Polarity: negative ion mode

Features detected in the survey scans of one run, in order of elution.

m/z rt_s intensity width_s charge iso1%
341.109 77 3.1e1 5 - -
440.941 78 1.3e1 10 - -
103.919 78 1.0e1 10 - -
643.155 79 3.5e1 6 - -
323.015 79 9.1e0 4 - -
567.035 79 9.1e0 3 - -
741.133 79 9.1e0 2 - -
769.049 80 1.7e1 3 - -
468.998 80 1.2e1 2 - -
576.872 80 1.6e1 5 - -
618.978 80 1.3e1 5 - -
486.947 81 3.3e1 4 - -
771.039 81 3.0e1 3 - -
819.010 81 2.4e1 9 - -
1055.132 81 2.3e1 3 - -
561.900 81 1.7e1 4 - -
472.000 81 1.0e1 5 - -
389.460 81 9.1e0 4 - -
799.047 81 3.4e1 4 - -
345.908 81 3.4e1 8 - -
735.080 81 2.6e1 3 - -
1056.164 81 1.3e1 4 - -
539.921 81 1.0e1 5 - -
801.035 82 2.7e1 5 - -
274.982 82 2.6e1 11 - -
486.938 82 2.5e1 5 - -
195.027 82 1.8e1 4 - -
183.011 82 1.6e1 6 - -
255.085 82 6.1e0 3 - -
332.005 82 3.1e1 7 - -
167.020 83 1.7e1 4 - -
757.003 83 2.8e1 5 - -
488.961 83 1.2e1 3 - -
116.925 83 1.1e1 16 - -
230.951 83 9.1e0 4 - -
454.933 83 8.1e0 4 - -
273.082 84 1.6e1 4 - -
741.020 84 1.5e1 7 - -
804.006 84 6.1e0 5 - -
718.010 85 3.3e1 4 - -
362.008 85 3.1e1 5 - -
1057.127 85 1.3e1 2 - -
821.032 85 7.6e0 6 - -
689.054 86 2.4e1 4 - -
736.052 86 2.0e1 7 - -
177.033 86 1.3e1 7 - -
752.048 86 7.1e0 4 - -
1222.011 86 4.1e0 5 - -
554.926 86 1.8e1 5 - -
854.976 86 9.1e0 5 - -
780.025 86 8.1e0 4 - -
523.950 87 3.8e1 5 - -
160.006 87 3.4e1 4 - -
459.941 87 1.7e1 4 - -
455.961 87 1.2e1 4 - -
135.054 87 1.1e1 5 - -
996.104 87 7.1e0 4 - -
1109.046 87 7.1e0 6 - -
705.039 87 3.8e1 7 - -
230.955 87 1.9e1 3 - -
803.001 87 1.8e1 2 - -
773.018 87 1.2e1 6 - -
1078.063 87 9.1e0 5 - -
166.096 87 9.1e0 3 - -
458.948 88 2.6e1 4 - -
764.031 88 2.4e1 6 - -
717.075 88 3.7e1 7 - -
345.027 88 2.3e1 3 - -
354.059 89 3.3e1 6 - -
788.982 89 2.1e1 7 - -
145.059 89 1.0e1 7 - -
1056.120 89 3.6e1 7 - -
404.033 89 2.9e1 7 - -
669.073 89 2.7e1 4 - -
116.018 89 8.8e0 4 - -
765.043 90 2.8e1 5 - -
1088.138 90 2.0e1 5 - -
112.985 90 5.3e0 5 - -
146.043 90 1.7e1 6 - -
361.990 90 1.3e1 4 - -
183.014 91 1.9e1 4 - -
970.181 91 1.1e1 5 - -
422.040 91 7.1e0 4 - -
818.026 92 4.0e1 9 - -
750.014 92 3.6e1 6 - -
523.956 92 3.0e1 6 - -
1021.111 92 1.8e1 3 - -
739.034 92 1.0e1 5 - -
196.878 92 9.0e0 4 - -
210.009 92 2.1e1 5 - -
195.031 92 1.7e1 7 - -
1221.020 92 1.4e1 3 - -
487.946 92 1.3e1 6 - -
538.913 93 3.0e1 8 - -
1219.030 93 1.9e1 3 - -
251.895 93 1.7e1 6 - -
207.911 93 1.3e1 7 - -
812.961 93 1.0e1 6 - -
1021.128 94 3.0e1 3 - -
747.051 94 2.5e1 6 - -
617.998 94 1.7e1 3 - -
388.497 94 1.0e1 4 - -
929.070 94 9.1e0 3 - -
345.904 95 3.9e1 16 - -
111.006 95 2.9e1 6 - -
632.963 95 2.9e1 5 - -
611.136 95 2.0e1 6 - -
168.889 95 1.2e1 7 - -
191.994 95 9.1e0 3 - -
828.967 95 5.1e0 5 - -
191.016 95 2.2e1 3 - -
116.925 96 1.3e1 7 - -
386.017 96 1.2e1 3 - -
769.030 96 4.0e1 8 - -
898.935 96 1.1e1 3 - -
1204.035 96 7.1e0 3 - -
1228.963 96 5.1e0 5 - -
276.985 96 4.6e0 4 - -
241.003 97 7.1e0 4 - -
152.893 97 3.0e1 8 - -
387.160 97 8.3e0 4 - -
103.922 97 7.3e0 5 - -
146.025 98 2.4e1 3 - -
1194.019 98 1.7e1 4 - -
756.995 99 2.4e1 6 - -
756.007 99 2.2e1 8 - -
748.060 99 1.9e1 3 - -
822.095 99 1.4e1 3 - -
183.010 99 1.2e1 6 - -
311.929 99 1.2e1 7 - -
553.012 100 1.5e1 6 - -
792.109 100 1.4e1 5 - -
1226.977 100 8.1e0 3 - -
308.077 100 2.3e1 4 - -
832.990 100 2.1e1 4 - -
509.927 100 1.3e1 5 - -
739.035 100 1.1e1 6 - -
292.924 100 9.1e0 5 - -
210.006 101 2.1e1 4 - -
528.003 101 1.3e1 4 - -
1212.030 101 1.3e1 6 - -
691.063 101 9.1e0 4 - -
982.849 101 5.1e0 4 - -
456.940 101 3.2e1 6 - -
720.019 101 2.5e1 5 - -
740.995 101 1.3e1 4 - -
606.896 101 1.1e1 5 - -
390.638 101 1.0e1 6 - -
221.900 101 6.3e0 3 - -
772.998 102 1.9e1 5 - -
116.923 102 9.1e0 7 - -
115.001 102 8.1e0 8 - -
210.896 102 5.3e0 6 - -
748.049 102 2.7e1 4 1 56
161.984 102 2.5e1 4 - -
757.007 102 2.4e1 5 - -
226.877 102 1.8e1 5 - -
1162.007 102 1.8e1 3 - -
389.281 102 1.3e1 7 - -
391.631 102 8.1e0 4 - -
507.964 103 1.1e1 5 - -
137.004 104 3.9e1 8 - -
456.923 104 2.1e1 3 - -
508.895 104 1.5e1 3 - -
145.046 104 8.1e0 6 - -
530.000 104 6.1e0 2 - -
195.028 104 3.6e1 8 - -
927.937 104 2.9e1 4 - -
820.025 104 1.6e1 5 - -
667.094 104 1.5e1 9 - -
183.858 104 1.1e1 6 - -
167.875 104 8.1e0 4 - -
697.112 105 3.3e1 3 - -
225.981 105 2.8e1 4 - -
362.926 105 2.4e1 5 - -
1193.048 105 2.3e1 2 - -
826.993 105 1.4e1 4 - -
824.126 105 1.3e1 5 - -
528.936 105 1.1e1 5 - -
582.050 105 1.0e1 4 - -
758.980 105 1.0e1 4 - -
1206.036 105 9.1e0 4 - -
750.017 105 3.9e1 6 1 36
290.979 105 3.6e1 2 - -
247.840 105 3.5e1 7 - -
822.132 105 3.4e1 6 - -
469.992 105 2.7e1 6 - -
540.043 105 2.0e1 5 - -
929.943 105 2.0e1 3 - -
476.922 105 1.4e1 3 - -
1205.065 105 1.3e1 5 - -
505.940 105 1.0e1 7 - -
503.940 105 1.0e1 3 - -
152.896 106 2.2e1 7 - -
452.019 106 1.6e1 6 - -
153.977 106 1.2e1 5 - -
630.010 107 1.1e1 3 - -
164.889 107 5.6e0 2 - -
103.919 108 1.0e1 5 - -
1046.326 109 1.0e1 5 - -
128.031 109 2.8e1 4 - -
188.057 109 2.1e1 4 - -
102.055 109 8.5e0 5 - -
134.862 109 7.1e0 4 - -
380.030 109 4.9e0 3 - -
565.039 110 2.4e1 12 - -
120.995 110 1.3e1 3 - -
116.926 111 1.7e1 3 - -
272.078 111 7.1e0 6 - -
308.016 112 8.7e0 5 - -
116.922 113 1.4e1 7 - -
306.072 113 2.8e1 6 - -
309.115 114 1.3e1 4 - -
712.086 114 9.1e0 3 - -
180.065 114 3.6e1 4 - -
258.998 114 1.2e1 5 - -
669.185 114 5.6e0 3 - -
172.948 115 2.2e1 3 - -
507.042 115 4.1e0 4 - -
102.946 115 1.3e1 10 - -
709.096 115 1.3e1 3 - -
326.100 116 3.6e1 3 - -
1241.379 116 1.4e1 3 - -
540.034 117 7.1e0 4 - -
178.044 118 2.7e1 5 - -
130.084 119 2.0e1 3 - -
765.214 119 1.7e1 5 - -
179.058 119 8.1e0 8 - -
550.077 119 1.3e1 3 - -
665.036 119 9.1e0 2 - -
128.033 120 8.1e0 4 - -
548.969 121 3.5e1 3 - -
1007.259 121 1.6e1 6 - -
614.150 121 3.6e0 6 - -
649.213 122 1.2e1 3 - -
134.985 122 6.1e0 4 - -
118.989 122 5.1e0 5 - -
1161.334 122 8.1e0 4 - -
132.865 123 4.1e0 4 - -
162.889 124 7.1e0 6 - -
130.084 124 2.2e1 2 - -
103.919 124 1.0e1 5 - -
360.023 124 1.0e1 3 - -
100.925 124 5.1e0 5 - -
162.978 125 1.3e1 6 - -
1079.312 125 1.4e1 6 - -
183.012 126 1.3e1 6 - -
259.012 126 1.3e1 5 - -
206.970 126 8.1e0 7 - -
1007.278 126 7.1e0 3 - -
611.136 127 3.3e1 6 - -
805.081 127 9.1e0 2 - -
1385.387 127 8.1e0 7 - -
102.946 129 1.9e1 6 - -
145.926 129 7.1e0 3 - -
218.877 129 4.1e0 5 - -
116.928 131 1.3e1 5 - -
440.038 131 1.2e1 4 - -
132.864 131 5.1e0 6 - -
164.897 131 4.1e0 7 - -
105.930 131 4.0e0 7 - -
358.020 132 1.6e1 5 - -
436.031 132 4.0e1 4 - -
521.164 133 3.1e1 3 - -
161.045 133 2.1e1 7 - -
454.946 133 6.1e0 3 - -
113.019 133 9.1e0 4 - -
500.132 134 3.4e1 2 - -
565.036 134 1.2e1 5 - -
168.886 136 2.7e1 4 - -
377.047 136 1.6e1 4 - -
840.968 136 1.0e1 3 - -
374.214 136 3.5e1 4 - -
145.049 136 3.1e1 4 - -
900.956 136 1.4e1 6 - -
1182.049 137 3.6e1 4 - -
1121.113 137 3.2e1 4 - -
762.102 137 3.1e1 3 - -
101.023 137 2.2e1 4 - -
163.060 137 2.1e1 4 - -
620.879 137 1.9e1 3 - -
1222.041 137 1.8e1 3 - -
1562.090 137 1.4e1 4 - -
373.657 138 4.0e1 5 - -
787.022 138 3.1e1 4 - -
373.426 138 2.3e1 4 - -
1184.027 138 2.3e1 4 - -
178.978 138 2.0e1 4 - -
843.061 138 2.0e1 4 - -
864.981 138 1.8e1 4 - -
289.941 138 1.7e1 3 - -
637.937 138 1.0e1 4 - -
1181.026 138 4.1e1 4 - -
128.929 138 2.5e1 5 - -
839.993 139 2.2e1 3 - -
802.996 139 4.0e1 3 - -
424.952 140 3.1e1 4 - -
471.956 140 2.9e1 4 - -
413.999 140 2.6e1 2 - -
152.891 140 2.5e1 3 - -
537.112 140 3.3e1 4 - -
472.960 140 3.1e1 3 - -
442.013 141 2.0e1 3 - -
344.994 141 1.8e1 4 - -
466.956 141 2.2e1 5 - -
427.966 141 1.3e1 4 - -
178.981 141 7.1e0 3 - -
144.043 142 1.1e1 2 - -
118.987 142 7.1e0 5 - -
620.016 143 1.0e1 4 - -
400.068 144 3.3e1 3 - -
711.106 144 8.1e0 3 - -
116.926 145 2.2e1 8 - -
179.040 146 2.7e1 3 - -
603.056 146 2.5e1 2 - -
183.010 146 1.3e1 2 - -
510.970 146 7.1e0 5 - -
604.085 147 1.6e1 5 - -
101.022 147 3.1e1 3 - -
375.030 147 1.4e1 4 - -
573.110 147 1.1e1 4 - -
405.065 148 1.8e1 3 - -
565.039 148 1.7e1 6 - -
161.043 148 2.9e1 4 - -
388.032 149 3.0e1 4 - -
103.917 149 8.4e0 10 - -
468.037 151 1.6e1 3 - -
573.128 151 8.1e0 6 - -
390.020 151 5.1e0 4 - -
451.060 151 3.0e1 4 - -
128.931 151 3.0e0 2 - -
116.926 152 1.3e1 6 - -
102.946 153 1.4e1 8 - -
341.079 154 3.7e1 5 - -
122.022 154 3.1e1 3 - -
103.050 154 1.9e1 3 - -
224.048 154 5.1e0 4 - -
534.076 155 3.1e1 4 - -
493.021 155 1.7e1 4 - -
422.010 156 2.4e1 4 - -
461.028 156 1.6e1 5 - -
497.021 156 5.1e0 4 - -
435.095 156 4.1e0 3 - -
433.997 156 1.8e1 3 - -
116.922 156 1.7e1 4 - -
367.099 157 7.7e0 3 - -
146.947 157 4.1e0 4 - -
162.977 157 1.1e1 3 - -
160.888 158 8.1e0 5 - -
156.060 158 1.7e1 5 - -
442.988 158 6.1e0 4 - -
167.036 160 2.0e1 3 - -
152.895 160 6.1e0 6 - -
101.025 160 9.4e0 2 - -
102.947 161 1.5e1 8 - -
388.028 161 1.9e1 4 - -
104.926 161 2.0e0 5 - -
134.862 163 5.1e0 7 - -
116.928 163 1.6e1 3 - -
146.080 163 1.4e1 3 - -
115.922 163 6.1e0 6 - -
1588.380 164 2.0e0 4 - -
121.027 164 5.1e0 6 - -
380.150 165 1.6e1 3 - -
1050.278 165 4.1e0 2 - -
116.924 165 1.5e1 3 - -
295.991 166 1.8e1 3 - -
101.934 166 3.0e0 5 - -
187.929 167 2.0e0 4 - -
397.877 167 2.0e0 4 - -
183.016 168 1.6e1 4 - -
178.974 168 8.1e0 7 - -
134.992 168 6.1e0 6 - -
145.933 169 5.1e0 3 - -
373.037 170 1.5e1 4 - -
533.993 172 2.1e1 3 - -
345.901 172 9.1e0 5 - -
961.151 172 5.1e0 3 - -
353.094 173 3.5e1 3 - -
520.048 173 3.1e1 3 - -
229.016 173 9.1e0 7 - -
597.999 173 7.5e0 5 - -
552.038 173 4.1e0 2 - -
407.996 173 3.0e0 3 - -
103.921 174 8.1e0 3 - -
115.916 174 6.1e0 4 - -
611.144 174 1.0e1 6 - -
146.943 175 9.6e0 4 - -
103.917 176 1.0e1 4 - -
132.866 177 4.1e0 3 - -
569.183 178 2.5e1 4 - -
1013.209 178 1.3e1 2 - -
259.010 178 3.5e1 3 - -
831.027 178 2.8e1 3 - -
483.954 178 7.1e0 2 - -
1214.091 179 3.2e1 2 - -
422.044 179 3.0e1 3 - -
152.893 179 2.7e1 3 - -
186.855 179 1.1e1 4 - -
306.093 179 9.1e0 3 - -
